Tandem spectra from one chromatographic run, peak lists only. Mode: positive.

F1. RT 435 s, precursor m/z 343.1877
(343.2443 11.1)
(343.2084 100.0)
(343.1715 54.1)
(343.1151 28.2)
(343.0454 21.4)
(342.1026 3.7)
(342.0446 8.8)

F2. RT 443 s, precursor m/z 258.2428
(258.2421 100.0)
(240.2678 1.6)

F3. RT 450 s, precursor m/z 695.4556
(695.4520 100.0)

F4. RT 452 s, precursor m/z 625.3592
(500.3005 100.0)
(499.2967 40.3)
(498.2906 8.2)
(375.2149 20.6)
(374.2124 20.7)
(373.2072 7.6)
(333.1795 17.5)
(307.2001 42.0)
(291.1690 53.7)
(275.1740 28.6)
(208.0957 18.8)
(182.1165 64.0)
(166.0852 7.0)
(150.0903 13.0)

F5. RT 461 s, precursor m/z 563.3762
(563.3749 100.0)
(563.3018 18.1)

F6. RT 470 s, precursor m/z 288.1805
(282.0099 37.3)
(279.0222 62.8)
(263.9980 100.0)
(80.9062 30.4)

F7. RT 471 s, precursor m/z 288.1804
(279.0216 100.0)
(263.9973 77.1)
(214.1348 70.0)
(130.0856 49.5)

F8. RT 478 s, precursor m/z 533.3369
(527.9959 34.5)
(475.2838 100.0)

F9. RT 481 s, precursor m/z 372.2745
(372.2796 100.0)
(313.2015 16.2)
(155.1423 43.4)
(137.1319 64.9)
(99.0435 57.1)
(95.0850 26.0)
(81.0692 28.0)

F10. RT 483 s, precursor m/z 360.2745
(335.9988 100.0)

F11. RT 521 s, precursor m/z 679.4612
(679.6008 3.3)
(679.4585 100.0)

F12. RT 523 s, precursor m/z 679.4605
(679.6007 3.0)
(679.4591 100.0)

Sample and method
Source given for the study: environmental samples
MS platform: LTQ Orbitrap Elite
Material: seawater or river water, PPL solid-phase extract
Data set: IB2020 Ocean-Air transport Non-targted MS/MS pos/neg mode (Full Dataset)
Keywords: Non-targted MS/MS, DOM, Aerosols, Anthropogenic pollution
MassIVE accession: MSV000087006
